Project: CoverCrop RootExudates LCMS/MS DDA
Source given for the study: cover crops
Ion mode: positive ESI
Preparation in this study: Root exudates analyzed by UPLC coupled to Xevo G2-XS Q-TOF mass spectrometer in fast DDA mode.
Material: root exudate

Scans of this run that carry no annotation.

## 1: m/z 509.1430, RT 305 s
{"mz": [84.0865, 144.1050, 184.0732, 184.0851, 207.0657, 265.1126, 288.1466, 295.1155, 335.1148, 405.1231], "intensity": [46, 44, 38, 48, 45, 69, 100, 57, 45, 71]}

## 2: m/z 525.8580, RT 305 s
{"mz": [114.0900, 210.1460, 213.2040, 227.1754, 228.1618, 268.2167, 325.2584, 340.2599, 381.7960, 397.2941], "intensity": [100, 29, 28, 50, 70, 33, 32, 38, 40, 34]}

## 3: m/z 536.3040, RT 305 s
{"mz": [351.7425, 380.7440, 384.2202, 407.7887, 407.7999, 408.2808, 408.2984, 464.3274, 464.8323, 472.8698], "intensity": [67, 26, 28, 40, 67, 100, 27, 56, 90, 30]}

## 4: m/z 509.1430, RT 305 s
{"mz": [104.1095, 207.0690, 210.1492, 265.1053, 270.1315, 277.0713, 277.0885, 288.1442, 405.1154, 451.1228], "intensity": [41, 63, 37, 99, 35, 100, 34, 41, 40, 75]}

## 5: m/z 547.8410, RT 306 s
{"mz": [212.0508, 229.1640, 324.7583, 351.1780, 435.7171, 441.7788, 465.7625, 484.8447, 501.2591, 507.3322], "intensity": [48, 56, 48, 45, 49, 46, 100, 55, 56, 68]}

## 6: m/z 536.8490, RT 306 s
{"mz": [114.0933, 202.1023, 351.7423, 407.7888, 408.2855, 408.7880, 408.8080, 464.3283, 464.8314, 465.3331], "intensity": [46, 27, 28, 21, 53, 30, 18, 21, 100, 18]}

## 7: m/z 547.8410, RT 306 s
{"mz": [112.1074, 114.0960, 177.1166, 204.1050, 307.0103, 342.7551, 390.3229, 396.1244, 507.2210, 531.3448], "intensity": [100, 98, 85, 75, 77, 91, 94, 80, 88, 97]}

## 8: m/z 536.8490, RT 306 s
{"mz": [228.1639, 351.7422, 407.7935, 408.2852, 417.3207, 464.3348, 464.3480, 464.8285, 465.3243, 473.8410], "intensity": [48, 40, 73, 98, 36, 100, 57, 79, 58, 35]}

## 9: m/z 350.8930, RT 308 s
{"mz": [100.1119, 111.0503, 114.0926, 148.1197, 155.1435, 207.0639, 209.1696, 213.1969, 227.1778, 311.1899], "intensity": [24, 21, 100, 21, 23, 24, 37, 37, 24, 25]}

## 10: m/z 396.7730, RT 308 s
{"mz": [100.1133, 114.0929, 164.1529, 196.1713, 210.1527, 213.2018, 276.7276, 326.2823, 333.2758, 343.3093], "intensity": [65, 61, 53, 100, 78, 66, 87, 86, 47, 58]}

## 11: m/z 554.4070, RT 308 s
{"mz": [114.0946, 210.1512, 283.2434, 341.2440, 392.3033, 410.3039, 453.3630, 454.3350, 536.2753, 537.4008], "intensity": [68, 53, 45, 48, 56, 37, 74, 37, 45, 100]}

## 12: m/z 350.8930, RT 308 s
{"mz": [114.0918, 141.1101, 141.1186, 148.1220, 149.0219, 182.1544, 207.0613, 209.1620, 213.1932, 326.2827], "intensity": [100, 28, 28, 42, 52, 39, 35, 37, 26, 27]}

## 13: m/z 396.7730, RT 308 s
{"mz": [100.1124, 100.1180, 114.0903, 196.1736, 210.1472, 213.2069, 220.1910, 276.7300, 277.2273, 322.2544], "intensity": [66, 31, 77, 56, 44, 37, 31, 100, 33, 36]}

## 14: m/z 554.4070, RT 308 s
{"mz": [114.0935, 241.1989, 255.1676, 300.2734, 341.2475, 410.3076, 436.7861, 454.3281, 537.3803, 554.4095], "intensity": [94, 50, 44, 48, 43, 49, 49, 55, 52, 100]}

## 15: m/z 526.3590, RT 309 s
{"mz": [114.0910, 114.0976, 210.1477, 211.1527, 228.1577, 268.2155, 325.2538, 444.8302, 445.3303, 454.3362], "intensity": [77, 29, 100, 31, 31, 71, 34, 58, 39, 43]}

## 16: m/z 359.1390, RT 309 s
{"mz": [97.0986, 97.1076, 114.0946, 115.0395, 125.0940, 125.1016, 209.1671, 229.1024, 276.1070, 301.1301], "intensity": [35, 44, 62, 66, 100, 30, 40, 37, 39, 89]}

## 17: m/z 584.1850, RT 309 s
{"mz": [206.0239, 207.0732, 265.1054, 266.1088, 404.1674, 448.3294, 465.2444, 511.7846, 524.7368, 537.0965], "intensity": [100, 82, 70, 88, 67, 64, 69, 96, 76, 81]}

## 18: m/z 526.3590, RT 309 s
{"mz": [114.0922, 210.1482, 211.1550, 228.1633, 253.1457, 324.7505, 381.3016, 388.7942, 453.8377, 454.3419], "intensity": [91, 87, 77, 94, 83, 78, 100, 78, 100, 79]}

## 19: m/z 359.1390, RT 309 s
{"mz": [97.1036, 114.0930, 125.1019, 171.1117, 190.1269, 227.0977, 259.1119, 259.1229, 301.1344, 346.2342], "intensity": [68, 32, 31, 29, 48, 26, 25, 69, 100, 26]}

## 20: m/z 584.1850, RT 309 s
{"mz": [369.1192, 380.0858, 390.1997, 396.3089, 436.2152, 539.2664, 550.2300, 566.2607, 567.3161, 570.3308], "intensity": [48, 61, 67, 50, 100, 49, 49, 52, 54, 49]}

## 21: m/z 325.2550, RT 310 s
{"mz": [81.0680, 91.0573, 133.0992, 180.1729, 208.1704, 209.1756, 226.1818, 243.0593, 243.1314, 243.2073], "intensity": [3, 3, 2, 3, 100, 4, 38, 2, 2, 9]}

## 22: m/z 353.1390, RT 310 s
{"mz": [114.0915, 119.0763, 149.0272, 156.0990, 181.0621, 196.1744, 213.1928, 243.0615, 271.1073, 296.1463], "intensity": [56, 18, 19, 18, 96, 27, 21, 20, 21, 100]}

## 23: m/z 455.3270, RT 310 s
{"mz": [96.0851, 114.0910, 119.0849, 121.1052, 159.1136, 175.1523, 243.1739, 379.3046, 437.3337, 438.3343], "intensity": [67, 100, 63, 55, 87, 81, 73, 73, 60, 78]}

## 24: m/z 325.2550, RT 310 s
{"mz": [81.0729, 121.1037, 131.0899, 208.1708, 209.1773, 225.1960, 226.1425, 226.1758, 226.1865, 243.2081], "intensity": [7, 4, 5, 100, 13, 6, 6, 18, 24, 13]}

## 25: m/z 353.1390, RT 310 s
{"mz": [79.0583, 122.0643, 123.0790, 181.0583, 181.0697, 183.1007, 278.1378, 296.1382, 296.1487, 326.2796], "intensity": [23, 19, 19, 56, 39, 29, 36, 34, 100, 22]}

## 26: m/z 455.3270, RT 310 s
{"mz": [81.0719, 112.1104, 114.0881, 149.1343, 159.1176, 168.1032, 173.1358, 211.1504, 380.3080, 437.3364], "intensity": [70, 89, 69, 72, 63, 64, 100, 60, 76, 62]}

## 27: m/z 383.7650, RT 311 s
{"mz": [100.1139, 114.0926, 165.0189, 166.1222, 196.1694, 210.1484, 213.1986, 227.1766, 285.1153, 286.1129], "intensity": [11, 99, 9, 8, 7, 13, 8, 7, 100, 8]}

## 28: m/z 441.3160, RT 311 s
{"mz": [114.0922, 170.1551, 184.1719, 198.1493, 209.1646, 210.1513, 244.2122, 297.2561, 314.2838, 424.3223], "intensity": [19, 16, 30, 42, 13, 100, 26, 85, 32, 21]}

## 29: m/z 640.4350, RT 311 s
{"mz": [241.1595, 397.2770, 400.3213, 410.3012, 523.3833, 614.7244, 622.4548, 622.4764, 623.4584, 631.8739], "intensity": [31, 23, 20, 21, 25, 19, 100, 39, 53, 19]}

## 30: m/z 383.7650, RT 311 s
{"mz": [114.0921, 165.0214, 182.1591, 196.1750, 209.1652, 210.1508, 220.1895, 227.1778, 285.1137, 326.2762], "intensity": [100, 10, 8, 9, 9, 16, 7, 11, 47, 8]}
